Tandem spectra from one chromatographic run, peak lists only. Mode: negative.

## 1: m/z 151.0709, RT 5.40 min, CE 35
41.012 3
42.972 3
44.998 6
47.897 3
63.003 5
86.051 30
88.066 100
94.029 4
100.011 4
106.077 69
151.070 10

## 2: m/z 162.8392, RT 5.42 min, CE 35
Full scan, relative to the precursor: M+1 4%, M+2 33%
41.917 16
44.998 67
52.897 16
86.022 17
118.918 83
118.922 17
118.992 100
134.914 48
162.838 48

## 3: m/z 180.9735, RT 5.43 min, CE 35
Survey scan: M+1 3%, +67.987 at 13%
44.998 100
49.004 22
68.995 6
90.904 4
92.919 14
92.993 43
112.985 5
136.909 3
136.983 15

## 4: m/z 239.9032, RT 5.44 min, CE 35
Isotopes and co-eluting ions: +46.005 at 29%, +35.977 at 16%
84.865 98
124.881 100
146.859 87
165.189 97
172.172 97
232.868 90
233.144 91

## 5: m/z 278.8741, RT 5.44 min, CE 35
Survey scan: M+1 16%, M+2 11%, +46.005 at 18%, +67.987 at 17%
114.951 16
145.061 22
194.889 100
222.883 73

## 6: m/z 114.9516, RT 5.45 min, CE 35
41.998 9
44.998 18
47.002 16
68.995 30
71.013 7
97.931 32
114.951 100

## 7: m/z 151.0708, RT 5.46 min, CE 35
43.019 3
44.998 8
76.911 3
86.051 41
88.066 100
106.077 64
109.889 4
151.070 8

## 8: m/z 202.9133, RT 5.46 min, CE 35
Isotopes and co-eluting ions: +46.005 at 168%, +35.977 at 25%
45.630 55
48.294 50
50.728 63
57.724 50
67.384 51
75.005 73
80.184 53
89.318 51
131.161 55
147.434 52
148.600 50
170.482 54
178.292 99
178.301 100

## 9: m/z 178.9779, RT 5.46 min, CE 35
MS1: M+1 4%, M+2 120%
44.998 100
47.008 25
57.934 3
84.990 6
90.998 42
92.972 3
92.995 3
94.993 3
114.055 2
134.987 25

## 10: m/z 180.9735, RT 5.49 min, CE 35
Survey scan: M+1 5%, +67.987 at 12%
44.998 100
49.004 27
68.995 6
90.904 2
92.919 15
92.993 40
112.985 6
136.983 18

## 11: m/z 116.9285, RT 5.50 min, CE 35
59.013 2
71.050 3
73.029 11
99.925 100
116.928 58

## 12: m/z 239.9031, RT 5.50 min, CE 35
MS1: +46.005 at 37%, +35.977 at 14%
83.982 95
127.034 100
135.154 99
182.920 94

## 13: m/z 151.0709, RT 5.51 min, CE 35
44.998 5
63.003 5
86.051 33
88.067 100
106.077 69
116.100 4
124.847 4
151.070 14

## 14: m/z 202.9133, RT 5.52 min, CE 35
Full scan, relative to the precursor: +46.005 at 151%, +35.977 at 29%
44.998 27
46.516 30
48.532 28
50.728 34
56.681 34
57.117 34
66.648 29
67.517 27
75.005 64
105.832 29
143.198 31
178.296 100
195.168 28
199.518 29

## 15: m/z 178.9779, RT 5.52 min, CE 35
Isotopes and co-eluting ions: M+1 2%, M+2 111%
44.998 100
45.932 3
47.008 23
49.038 3
62.960 3
65.975 3
81.056 3
83.028 3
90.998 45
92.995 7
94.992 4
120.110 3
134.888 5
134.987 22

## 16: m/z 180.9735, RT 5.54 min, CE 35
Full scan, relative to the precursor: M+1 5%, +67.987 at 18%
44.998 100
49.004 25
68.995 6
90.904 3
92.919 18
92.993 42
112.985 7
136.983 16

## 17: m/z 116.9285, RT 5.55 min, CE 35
59.013 3
71.050 2
73.029 13
99.925 100
116.928 66

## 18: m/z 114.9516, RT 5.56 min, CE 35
41.976 4
41.998 9
44.998 14
47.002 19
61.015 5
68.995 33
71.013 9
82.994 5
97.931 34
114.951 100

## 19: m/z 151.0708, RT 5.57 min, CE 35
40.995 4
44.998 6
51.997 4
85.099 4
86.051 38
88.066 100
96.084 4
106.077 64
107.050 5
151.071 9

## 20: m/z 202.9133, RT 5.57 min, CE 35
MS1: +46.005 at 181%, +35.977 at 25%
44.998 100
75.005 90
83.874 69
84.033 72

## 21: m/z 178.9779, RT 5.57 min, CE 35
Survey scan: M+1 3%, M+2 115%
44.998 100
46.970 3
47.008 17
68.908 3
84.990 3
87.090 3
90.998 40
92.995 6
103.002 2
134.987 20
137.990 3
141.178 3
144.896 2

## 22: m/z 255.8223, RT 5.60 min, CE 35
99.041 12
108.028 10
134.824 11
199.070 10
219.844 100

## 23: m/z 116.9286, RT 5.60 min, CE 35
59.013 2
71.050 2
73.029 12
99.925 100
116.928 53

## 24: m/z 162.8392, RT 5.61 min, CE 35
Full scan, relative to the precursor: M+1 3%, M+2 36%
44.998 76
66.933 23
117.148 20
118.918 79
118.992 100
134.913 22
145.890 20
162.838 78

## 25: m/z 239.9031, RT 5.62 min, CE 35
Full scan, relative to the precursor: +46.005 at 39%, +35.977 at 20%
70.274 14
108.601 15
149.583 19
149.592 21
149.600 40
149.609 62
149.619 100
149.628 85
149.638 48
149.647 27
149.655 36
149.663 24
149.715 15
178.295 21

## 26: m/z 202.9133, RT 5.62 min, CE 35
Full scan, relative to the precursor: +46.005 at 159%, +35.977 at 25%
41.631 48
44.998 49
47.202 45
50.728 69
76.723 52
88.579 53
99.657 53
102.169 49
116.947 63
130.131 47
148.788 47
178.293 100
178.300 74

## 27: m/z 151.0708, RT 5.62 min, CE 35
63.021 4
86.051 36
88.066 100
93.034 4
98.965 4
106.077 67
151.070 10

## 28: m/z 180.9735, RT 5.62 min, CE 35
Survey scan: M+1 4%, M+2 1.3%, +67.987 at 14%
44.998 100
49.004 23
68.995 6
90.904 4
92.919 19
92.993 43
112.985 7
117.069 2
136.983 19

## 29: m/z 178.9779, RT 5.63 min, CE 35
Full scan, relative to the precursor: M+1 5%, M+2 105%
43.991 2
44.027 2
44.998 100
47.008 17
59.013 3
61.076 3
82.926 2
90.998 40
92.931 2
92.995 4
94.993 4
100.000 2
134.987 22

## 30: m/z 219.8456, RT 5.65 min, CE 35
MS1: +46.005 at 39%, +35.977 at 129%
43.020 32
43.933 38
44.998 38
48.991 35
93.909 39
128.839 36
129.867 100
214.238 39

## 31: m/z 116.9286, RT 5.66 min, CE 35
59.013 3
71.050 12
73.029 12
99.925 100
116.928 63

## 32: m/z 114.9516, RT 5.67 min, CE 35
40.975 6
41.998 5
44.998 19
47.002 15
50.026 4
68.995 28
71.014 6
97.931 30
114.951 100

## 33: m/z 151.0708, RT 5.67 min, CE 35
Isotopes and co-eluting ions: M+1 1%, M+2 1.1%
40.979 4
44.998 8
79.874 4
86.051 38
88.066 100
106.077 71
144.021 4
151.070 11

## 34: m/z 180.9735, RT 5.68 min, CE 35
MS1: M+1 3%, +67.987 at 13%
44.998 100
49.003 29
68.995 5
90.904 5
92.919 18
92.993 40
112.985 6
136.983 18

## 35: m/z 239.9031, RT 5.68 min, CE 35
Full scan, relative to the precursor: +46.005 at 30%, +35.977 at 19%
95.348 15
149.576 14
149.586 21
149.593 19
149.602 41
149.612 79
149.621 100
149.631 70
149.640 36
149.648 22
149.657 20
149.691 14
151.923 14
178.296 32

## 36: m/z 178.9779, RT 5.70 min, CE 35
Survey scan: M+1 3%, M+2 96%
44.998 100
47.008 25
76.982 3
84.990 5
90.998 46
92.995 4
112.951 3
122.958 3
129.895 4
134.987 22

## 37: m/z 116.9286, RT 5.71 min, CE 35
71.050 100
73.029 2
99.925 19
116.928 10

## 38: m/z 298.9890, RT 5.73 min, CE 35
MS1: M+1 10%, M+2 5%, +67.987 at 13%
86.865 9
98.956 26
114.951 51
128.967 15
142.946 51
150.987 37
168.998 10
170.941 10
178.982 11
180.998 12
196.993 100
224.988 54
283.951 9
292.128 9

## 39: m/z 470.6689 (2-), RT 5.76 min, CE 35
127.051 11
128.035 73
137.071 13
141.066 33
167.045 16
185.056 80
265.129 57
283.140 78
397.183 44
452.657 16
461.663 51
462.163 22
470.667 100
609.227 12

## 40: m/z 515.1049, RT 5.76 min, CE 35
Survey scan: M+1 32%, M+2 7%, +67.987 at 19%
114.951 9
153.962 46
171.972 17
210.983 100
228.014 27
237.014 48
255.024 8
265.009 7
283.019 26
301.030 14
311.014 9
329.025 14
340.041 33
469.099 25

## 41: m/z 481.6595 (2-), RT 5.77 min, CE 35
128.035 15
137.071 11
207.038 8
265.129 40
277.005 14
283.140 59
336.080 11
397.183 20
433.097 13
451.107 20
472.653 23
473.153 9
481.658 100
548.123 12

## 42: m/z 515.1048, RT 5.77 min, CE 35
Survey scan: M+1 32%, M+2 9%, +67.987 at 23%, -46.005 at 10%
153.962 34
171.972 15
210.983 100
211.984 32
228.013 25
229.015 17
237.014 26
238.016 32
283.019 15
284.020 17
302.032 14
340.040 15
341.043 32
470.101 35

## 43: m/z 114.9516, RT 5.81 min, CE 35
41.928 7
41.998 14
44.014 7
44.998 12
47.002 21
59.011 6
62.054 9
68.995 49
97.931 51
107.855 8
107.868 8
109.923 7
114.951 100

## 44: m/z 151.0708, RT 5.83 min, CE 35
41.923 3
42.016 3
42.928 3
69.885 4
85.020 3
86.051 38
88.066 100
106.077 58
125.139 4
151.070 8

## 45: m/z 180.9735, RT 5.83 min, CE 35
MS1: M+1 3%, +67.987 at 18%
44.998 100
49.004 25
68.995 6
72.993 2
90.904 5
92.919 21
92.993 44
112.985 5
136.983 19
164.152 2

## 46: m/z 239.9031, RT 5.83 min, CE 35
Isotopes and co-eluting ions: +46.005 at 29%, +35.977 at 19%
45.963 68
49.018 72
50.990 80
62.976 69
113.125 75
120.957 64
134.848 70
138.096 64
167.918 100
185.867 80
188.166 69
233.767 65

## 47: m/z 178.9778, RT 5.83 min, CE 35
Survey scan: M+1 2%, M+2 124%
44.998 100
47.008 24
52.031 2
60.987 3
84.990 4
90.924 4
90.998 38
92.995 6
94.993 3
122.959 3
134.987 22
143.060 3

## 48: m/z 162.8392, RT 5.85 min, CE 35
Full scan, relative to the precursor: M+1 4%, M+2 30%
44.998 69
57.034 17
64.055 12
83.059 14
92.995 25
101.073 11
118.918 45
118.992 100
119.050 21
134.913 18
162.839 35

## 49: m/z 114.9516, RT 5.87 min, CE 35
44.902 5
44.998 17
45.058 5
45.979 6
47.002 15
57.048 5
66.999 7
68.995 28
71.013 7
97.931 33
114.951 100

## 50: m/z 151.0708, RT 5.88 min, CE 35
44.998 7
60.923 4
86.051 37
88.066 100
94.957 4
106.077 69
107.050 6
117.050 4
151.070 14

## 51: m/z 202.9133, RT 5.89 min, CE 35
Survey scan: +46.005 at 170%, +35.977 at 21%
49.010 32
74.024 98
75.005 95
87.008 100
114.951 37
116.050 77
128.172 37

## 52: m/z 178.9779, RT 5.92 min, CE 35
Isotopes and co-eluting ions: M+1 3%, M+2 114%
40.977 3
44.998 100
46.964 2
47.008 20
68.995 4
72.885 3
84.990 5
90.998 40
92.974 3
92.995 8
134.987 23

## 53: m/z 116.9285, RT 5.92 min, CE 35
59.013 2
71.050 9
73.029 9
99.925 100
116.928 61

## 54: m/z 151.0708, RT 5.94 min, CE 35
41.998 4
44.998 6
50.026 4
54.013 3
85.111 4
86.051 30
88.067 100
91.025 4
102.895 5
106.077 77
151.070 12

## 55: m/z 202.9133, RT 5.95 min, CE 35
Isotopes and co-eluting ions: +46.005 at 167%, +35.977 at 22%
41.064 43
44.998 67
50.921 36
59.899 41
75.005 94
87.008 62
116.050 100

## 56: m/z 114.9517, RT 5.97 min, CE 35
41.998 10
43.019 6
44.014 6
44.998 22
47.002 12
68.995 39
97.931 40
114.951 100

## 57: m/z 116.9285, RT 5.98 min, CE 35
59.013 2
71.050 9
73.029 11
99.925 100
116.928 57

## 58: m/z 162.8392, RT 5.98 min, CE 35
41.003 15
44.998 48
49.008 14
58.987 12
61.962 15
92.995 30
118.918 36
118.992 100
134.914 31
153.966 15
162.839 49

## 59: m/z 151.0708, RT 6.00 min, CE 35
42.927 3
44.998 9
66.909 4
86.051 38
87.025 4
88.066 100
106.077 78
108.032 5
151.070 12

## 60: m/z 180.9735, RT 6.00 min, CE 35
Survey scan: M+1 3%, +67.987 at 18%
44.998 100
49.004 27
68.995 7
90.904 3
92.919 17
92.993 42
112.985 6
121.029 4
136.983 18

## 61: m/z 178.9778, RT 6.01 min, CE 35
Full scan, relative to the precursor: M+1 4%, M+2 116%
44.020 3
44.998 100
47.008 18
59.013 3
73.886 3
75.875 3
84.990 5
90.998 37
92.995 10
94.992 5
101.939 3
120.842 3
134.875 4
134.987 25

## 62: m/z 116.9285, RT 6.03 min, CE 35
71.050 6
73.029 9
99.925 100
116.928 54

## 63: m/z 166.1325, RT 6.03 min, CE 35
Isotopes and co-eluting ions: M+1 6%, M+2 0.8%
41.003 4
86.938 2
122.142 6
124.121 100
166.132 7

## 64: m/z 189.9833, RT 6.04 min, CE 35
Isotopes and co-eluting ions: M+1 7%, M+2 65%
44.998 13
46.996 100
56.943 8
58.959 12
61.988 13
84.045 13
100.933 10
117.927 8
121.918 7
133.918 13
140.178 9
148.131 8
189.982 96

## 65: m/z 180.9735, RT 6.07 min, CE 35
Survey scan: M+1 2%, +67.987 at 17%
44.998 100
49.003 27
68.995 8
90.904 4
92.919 15
92.993 43
112.985 6
136.983 17

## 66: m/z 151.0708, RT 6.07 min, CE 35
40.017 4
42.955 4
44.998 8
73.044 5
86.051 38
88.066 100
95.918 4
106.077 71
151.070 10

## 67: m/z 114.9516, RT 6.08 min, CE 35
41.998 8
43.969 8
44.998 20
47.002 28
61.061 6
68.995 45
70.878 6
71.014 7
97.931 61
114.951 100

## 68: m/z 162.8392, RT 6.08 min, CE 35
44.998 45
92.995 26
118.918 36
118.992 100
119.050 12
133.030 10
134.913 19
162.838 34

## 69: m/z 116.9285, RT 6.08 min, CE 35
71.050 6
73.029 10
99.925 100
116.928 58

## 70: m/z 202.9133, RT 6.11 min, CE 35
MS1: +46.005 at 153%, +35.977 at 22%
43.195 35
44.998 51
48.370 35
51.136 36
53.813 34
66.140 38
66.855 35
75.005 80
99.751 39
178.298 100
185.023 44
187.512 35

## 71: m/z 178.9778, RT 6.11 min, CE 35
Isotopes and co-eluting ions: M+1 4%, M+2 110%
44.998 100
47.008 23
49.000 3
54.981 3
68.995 5
78.014 3
84.990 7
90.998 33
92.995 9
94.059 3
127.024 3
134.987 17
163.831 3
177.205 3

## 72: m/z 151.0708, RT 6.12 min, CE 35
44.998 8
46.932 4
54.893 3
62.047 5
81.117 4
86.051 49
88.066 100
106.077 73
125.032 3
151.070 10

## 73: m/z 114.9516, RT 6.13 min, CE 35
41.003 10
41.998 19
44.998 34
47.002 27
54.905 7
66.998 9
68.995 49
95.958 8
97.931 72
102.109 7
114.951 100

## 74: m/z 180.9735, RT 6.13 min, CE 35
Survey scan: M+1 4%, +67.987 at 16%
44.998 100
49.004 25
68.995 5
90.904 4
92.919 15
92.993 36
112.985 5
136.983 16

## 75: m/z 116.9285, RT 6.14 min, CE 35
71.050 6
73.029 10
99.925 100
116.928 62

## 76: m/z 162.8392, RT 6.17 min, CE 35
42.049 11
44.998 58
71.050 11
92.995 38
118.918 24
118.992 100
119.050 14
159.849 12
162.838 30

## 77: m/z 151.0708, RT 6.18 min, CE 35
44.998 7
58.009 3
58.023 3
63.003 4
74.975 3
86.051 38
88.066 100
96.878 3
102.905 3
106.077 61
151.070 9

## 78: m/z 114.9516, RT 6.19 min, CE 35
41.998 9
42.025 7
44.998 22
47.002 33
52.076 7
68.995 41
89.104 7
97.931 61
114.951 100

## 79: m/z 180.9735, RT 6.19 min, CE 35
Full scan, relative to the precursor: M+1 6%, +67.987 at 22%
44.998 100
49.004 26
68.995 9
90.904 4
92.919 18
92.993 41
112.985 6
136.983 18

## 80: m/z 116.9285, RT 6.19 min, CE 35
71.050 5
73.029 9
99.925 100
116.928 57

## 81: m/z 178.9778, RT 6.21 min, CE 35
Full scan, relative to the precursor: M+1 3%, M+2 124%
44.998 100
47.008 18
64.960 3
68.995 5
84.990 8
90.998 44
92.995 15
94.992 3
120.113 3
127.828 3
134.987 22

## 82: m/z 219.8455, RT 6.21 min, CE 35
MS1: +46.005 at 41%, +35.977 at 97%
44.998 29
57.962 25
73.997 25
103.030 29
116.102 25
129.867 100
143.017 26
219.845 55

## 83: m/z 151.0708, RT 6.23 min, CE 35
44.998 5
86.051 40
88.067 100
92.027 4
106.077 61
107.049 4
129.158 4
151.070 10

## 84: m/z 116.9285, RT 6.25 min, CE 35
71.050 4
73.029 9
99.925 100
116.928 58

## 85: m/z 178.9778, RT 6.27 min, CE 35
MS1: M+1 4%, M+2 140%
44.998 100
47.008 23
68.995 9
71.910 3
84.990 4
90.998 37
92.995 18
104.954 3
108.990 3
134.987 23
171.134 3
174.162 3

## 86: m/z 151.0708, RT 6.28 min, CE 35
44.998 5
48.006 3
49.002 3
54.992 3
86.051 34
88.066 100
106.077 66
151.070 11

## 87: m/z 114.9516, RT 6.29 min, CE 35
41.998 11
44.998 30
47.002 35
66.999 11
68.995 55
71.013 11
97.931 72
104.941 8
114.951 100

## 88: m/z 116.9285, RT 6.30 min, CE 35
71.050 4
73.029 10
99.925 100
116.928 58

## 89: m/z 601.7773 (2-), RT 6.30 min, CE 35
131.082 4
166.062 19
173.104 4
184.072 26
202.083 10
241.094 4
491.225 7
500.230 3
554.268 4
583.765 3
592.770 24
593.271 6
601.775 100
983.455 5

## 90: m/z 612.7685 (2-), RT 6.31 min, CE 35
96.009 2
131.082 2
166.062 14
184.072 20
202.083 9
224.065 5
511.221 2
519.229 3
554.268 2
576.250 11
603.761 16
604.262 4
612.766 100
1005.438 3

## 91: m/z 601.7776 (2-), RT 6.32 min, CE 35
131.082 12
166.062 72
167.065 12
173.104 13
184.072 100
185.076 18
202.083 39
241.094 13
491.726 30
500.731 12
593.271 94
593.772 41
603.279 20
984.457 18

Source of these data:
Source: Homo sapiens
Instrument: Thermo Orbitrap Fusion Lumos Tribrid
Method: reversed-phase negative
Material: bone marrow serum
Time: day 28 after CAR T infusion
Clinical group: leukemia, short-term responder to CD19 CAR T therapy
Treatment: CD19 CAR T cell therapy
This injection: outcome: Short term responders
Data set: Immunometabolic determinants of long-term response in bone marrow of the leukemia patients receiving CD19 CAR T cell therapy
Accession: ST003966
